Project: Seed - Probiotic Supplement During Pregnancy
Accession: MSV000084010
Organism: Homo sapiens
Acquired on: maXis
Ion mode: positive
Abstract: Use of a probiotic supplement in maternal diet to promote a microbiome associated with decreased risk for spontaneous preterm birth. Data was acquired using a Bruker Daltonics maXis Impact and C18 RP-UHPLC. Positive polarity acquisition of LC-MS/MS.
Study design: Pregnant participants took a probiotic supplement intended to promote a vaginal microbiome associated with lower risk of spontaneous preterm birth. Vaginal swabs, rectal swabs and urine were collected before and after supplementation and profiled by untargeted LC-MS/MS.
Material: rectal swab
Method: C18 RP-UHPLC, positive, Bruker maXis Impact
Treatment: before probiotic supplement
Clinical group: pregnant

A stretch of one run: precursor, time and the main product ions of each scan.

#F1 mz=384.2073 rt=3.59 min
89.063; 4 / 133.085; 3 / 159.003; 3 / 165.094; 3 / 209.051; 7 / 219.137; 4 / 227.061; 14 / 233.071; 4 / 245.068; 12 / 263.082; 4 / 277.094; 3 / 337.217; 4 / 365.201; 4 / 365.241; 5 / 377.190; 4 / 381.197; 7 / 382.186; 4 / 384.207; 100

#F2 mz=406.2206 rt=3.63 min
105.035; 1 / 123.044; 2 / 133.087; 2 / 145.019; 1 / 174.060; 1 / 177.113; 2 / 181.048; 2 / 188.091; 2 / 196.088; 1 / 233.073; 4 / 236.128; 3 / 239.105; 1 / 251.078; 1 / 391.209; 2 / 403.218; 3 / 403.713; 2 / 404.219; 1 / 406.220; 100

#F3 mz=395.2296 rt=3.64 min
87.043; 10 / 89.061; 100 / 133.087; 57 / 140.074; 10 / 165.056; 10 / 177.113; 32 / 197.044; 10 / 207.149; 9 / 219.097; 11 / 237.160; 9 / 322.151; 10 / 348.150; 9 / 359.265; 9 / 376.265; 10 / 378.230; 11 / 379.210; 19 / 379.254; 10 / 393.194; 30

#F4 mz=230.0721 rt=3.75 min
77.039; 7 / 100.992; 7 / 105.035; 82 / 106.038; 5 / 117.002; 8 / 145.018; 11 / 147.984; 10 / 149.061; 35 / 160.993; 100 / 161.996; 6 / 163.029; 5 / 165.995; 7 / 179.003; 73 / 180.007; 7 / 184.006; 3 / 197.014; 43 / 198.019; 3 / 215.025; 18

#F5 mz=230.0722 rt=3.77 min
77.039; 12 / 100.992; 9 / 105.035; 100 / 106.037; 6 / 117.002; 7 / 119.002; 5 / 145.019; 7 / 147.984; 16 / 149.061; 31 / 160.993; 97 / 163.030; 5 / 165.995; 11 / 179.004; 85 / 180.005; 4 / 184.008; 7 / 197.015; 46 / 198.016; 6 / 215.025; 21

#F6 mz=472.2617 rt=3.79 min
89.062; 5 / 131.087; 3 / 133.087; 4 / 138.092; 3 / 151.041; 4 / 233.080; 19 / 234.087; 4 / 261.111; 9 / 262.117; 4 / 262.142; 3 / 263.128; 39 / 264.133; 13 / 265.140; 6 / 409.175; 3 / 469.281; 9 / 470.259; 3 / 470.294; 5 / 472.261; 100

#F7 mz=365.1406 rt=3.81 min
91.056; 8 / 121.069; 7 / 122.099; 14 / 141.094; 7 / 151.038; 7 / 157.097; 7 / 167.068; 9 / 195.112; 8 / 238.151; 8 / 251.128; 100 / 265.144; 9 / 293.136; 13 / 309.167; 9 / 349.200; 67 / 350.207; 7 / 363.180; 14 / 363.239; 8 / 365.140; 36

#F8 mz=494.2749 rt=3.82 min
89.058; 1 / 105.037; 1 / 160.993; 1 / 180.103; 1 / 233.081; 2 / 234.086; 1 / 267.159; 1 / 277.102; 1 / 281.144; 1 / 281.179; 1 / 283.153; 4 / 289.148; 1 / 301.099; 1 / 491.267; 4 / 491.774; 2 / 492.268; 1 / 492.298; 1 / 494.274; 100

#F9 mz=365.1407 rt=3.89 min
125.097; 13 / 149.060; 13 / 189.049; 13 / 207.153; 12 / 233.074; 22 / 233.120; 14 / 251.085; 12 / 251.129; 100 / 265.144; 13 / 277.095; 15 / 309.170; 19 / 347.193; 12 / 347.231; 16 / 349.129; 11 / 349.200; 69 / 363.186; 22 / 363.225; 20 / 365.140; 66

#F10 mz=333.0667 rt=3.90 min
108.045; 11 / 119.085; 13 / 129.026; 12 / 149.061; 41 / 155.037; 13 / 160.993; 37 / 163.079; 13 / 173.054; 24 / 179.008; 16 / 181.050; 15 / 191.061; 32 / 195.110; 13 / 197.015; 19 / 209.073; 12 / 210.099; 12 / 265.139; 18 / 331.199; 18 / 333.067; 100

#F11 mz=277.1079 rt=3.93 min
105.034; 8 / 107.049; 10 / 133.062; 7 / 135.083; 5 / 150.094; 5 / 155.041; 5 / 161.059; 9 / 162.087; 5 / 173.050; 18 / 175.123; 7 / 179.171; 5 / 191.067; 8 / 260.208; 7 / 262.147; 5 / 263.210; 8 / 275.180; 19 / 277.107; 100

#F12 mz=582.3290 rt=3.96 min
124.041; 1 / 133.090; 1 / 144.077; 1 / 177.116; 1 / 337.107; 1 / 579.323; 2 / 579.818; 1 / 580.331; 1 / 582.329; 100

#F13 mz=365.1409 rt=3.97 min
142.087; 12 / 174.130; 13 / 179.005; 13 / 197.014; 14 / 205.134; 20 / 211.074; 12 / 237.112; 13 / 238.185; 12 / 241.077; 13 / 249.152; 19 / 259.089; 12 / 331.246; 24 / 347.180; 14 / 349.206; 59 / 349.254; 76 / 363.179; 44 / 363.223; 56 / 365.138; 100

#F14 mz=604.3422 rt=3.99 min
89.061; 1 / 166.094; 1 / 177.116; 1 / 181.052; 1 / 325.203; 1 / 337.113; 1 / 351.219; 1 / 365.135; 1 / 391.210; 1 / 393.196; 1 / 439.181; 1 / 601.336; 2 / 601.835; 1 / 602.327; 2 / 604.343; 100

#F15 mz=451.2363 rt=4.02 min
107.049; 2 / 133.103; 1 / 181.056; 2 / 185.039; 1 / 233.078; 3 / 237.061; 1 / 237.112; 100 / 238.116; 16 / 239.117; 2 / 249.149; 1 / 263.138; 1 / 430.339; 5 / 431.340; 2 / 433.265; 2 / 435.279; 3 / 448.222; 1 / 448.274; 2 / 449.254; 6

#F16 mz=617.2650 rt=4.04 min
289.947; 4 / 331.959; 3 / 333.951; 3 / 337.112; 2 / 351.971; 4 / 352.951; 2 / 373.967; 2 / 393.977; 8 / 413.982; 6 / 415.980; 6 / 455.993; 7 / 476.001; 10 / 477.996; 16 / 540.014; 44 / 558.027; 12 / 615.247; 2 / 615.328; 2 / 617.266; 100

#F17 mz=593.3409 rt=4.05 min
107.051; 2 / 271.148; 2 / 285.167; 1 / 307.171; 1 / 325.159; 2 / 343.170; 52 / 344.177; 100 / 345.182; 24 / 346.185; 3 / 365.139; 2 / 468.256; 21 / 469.263; 21 / 470.270; 14 / 471.272; 3 / 591.327; 3 / 593.341; 37

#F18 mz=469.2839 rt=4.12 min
89.062; 41 / 123.056; 31 / 125.098; 18 / 133.091; 14 / 141.067; 41 / 159.120; 13 / 166.089; 16 / 177.113; 20 / 179.114; 13 / 180.102; 12 / 207.152; 73 / 245.141; 19 / 300.196; 15 / 351.182; 13 / 451.263; 15 / 466.282; 19 / 467.262; 100 / 467.303; 43

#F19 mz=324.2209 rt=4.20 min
91.058; 4 / 107.051; 5 / 117.072; 4 / 138.057; 10 / 139.057; 6 / 145.068; 14 / 194.119; 11 / 195.126; 13 / 237.163; 6 / 239.095; 5 / 250.147; 4 / 277.228; 9 / 278.213; 17 / 279.209; 7 / 305.224; 36 / 306.210; 100 / 307.213; 24 / 324.222; 100

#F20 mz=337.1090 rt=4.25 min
120.084; 3 / 121.073; 2 / 130.068; 10 / 160.989; 2 / 166.088; 2 / 176.073; 4 / 192.103; 2 / 205.131; 2 / 229.076; 2 / 268.196; 2 / 290.218; 4 / 291.217; 2 / 303.248; 2 / 319.239; 3 / 321.257; 4 / 335.186; 100 / 337.108; 14

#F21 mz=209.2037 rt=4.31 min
84.961; 1 / 95.062; 11 / 95.086; 1 / 96.068; 4 / 105.035; 3 / 109.078; 9 / 110.084; 2 / 123.093; 2 / 139.125; 7 / 140.128; 1 / 152.133; 54 / 153.136; 4 / 165.140; 9 / 166.129; 1 / 166.148; 3 / 167.156; 1 / 209.204; 100

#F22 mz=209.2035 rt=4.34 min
81.072; 2 / 84.958; 2 / 91.059; 2 / 95.061; 18 / 96.069; 2 / 105.035; 14 / 105.070; 2 / 109.078; 8 / 123.095; 2 / 139.125; 13 / 149.064; 4 / 152.133; 55 / 153.136; 6 / 165.140; 10 / 166.148; 4 / 209.203; 100

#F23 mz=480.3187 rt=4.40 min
163.077; 6 / 180.101; 5 / 182.094; 6 / 251.164; 27 / 261.113; 11 / 263.151; 5 / 382.351; 100 / 383.357; 36 / 384.360; 9 / 464.275; 5 / 464.314; 4 / 477.254; 11 / 477.290; 10 / 477.326; 9 / 478.251; 5 / 478.289; 5 / 478.331; 11 / 480.323; 12

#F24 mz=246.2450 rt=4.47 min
70.067; 6 / 83.085; 5 / 88.077; 14 / 106.087; 17 / 180.178; 5 / 202.219; 6 / 209.050; 5 / 228.237; 7 / 244.209; 12 / 246.246; 100

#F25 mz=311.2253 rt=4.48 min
83.050; 3 / 95.086; 3 / 105.034; 9 / 105.069; 4 / 107.087; 8 / 123.080; 5 / 149.062; 14 / 152.129; 5 / 154.125; 3 / 167.153; 5 / 179.006; 4 / 209.204; 51 / 210.206; 6 / 291.212; 5 / 291.248; 23 / 292.251; 6 / 309.207; 100 / 309.258; 80

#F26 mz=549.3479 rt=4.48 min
227.159; 5 / 261.113; 21 / 285.162; 6 / 299.141; 5 / 299.179; 68 / 300.187; 100 / 301.190; 31 / 309.205; 13 / 310.209; 5 / 313.056; 6 / 337.112; 13 / 424.263; 16 / 425.270; 16 / 426.272; 7 / 435.201; 5 / 546.384; 5 / 547.318; 16 / 549.349; 48

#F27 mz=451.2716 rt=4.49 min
105.033; 9 / 139.051; 9 / 160.993; 11 / 171.103; 10 / 179.004; 20 / 197.016; 14 / 209.080; 29 / 245.142; 12 / 251.128; 8 / 261.116; 11 / 335.187; 44 / 393.231; 15 / 433.257; 9 / 435.239; 8 / 448.298; 34 / 449.256; 26 / 449.300; 18 / 451.272; 100

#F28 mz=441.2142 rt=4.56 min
126.093; 8 / 159.122; 6 / 160.121; 6 / 160.992; 10 / 179.003; 5 / 180.104; 14 / 241.076; 6 / 245.074; 8 / 261.112; 10 / 285.147; 5 / 325.168; 5 / 421.308; 10 / 438.300; 7 / 438.329; 6 / 439.238; 6 / 439.263; 7 / 439.320; 6 / 441.214; 100

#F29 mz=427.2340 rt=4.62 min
81.071; 3 / 95.087; 6 / 100.076; 3 / 105.035; 3 / 142.125; 4 / 146.096; 3 / 159.120; 5 / 163.114; 5 / 193.137; 3 / 197.013; 3 / 199.145; 3 / 237.112; 3 / 245.139; 3 / 312.197; 3 / 425.218; 11 / 425.257; 8 / 427.235; 100

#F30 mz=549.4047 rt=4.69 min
118.085; 6 / 144.078; 6 / 147.120; 5 / 261.113; 7 / 288.200; 5 / 309.163; 5 / 333.183; 5 / 335.187; 10 / 337.108; 28 / 338.113; 9 / 395.029; 7 / 493.273; 5 / 529.326; 6 / 531.398; 7 / 546.357; 8 / 547.293; 16 / 547.355; 18 / 549.402; 100
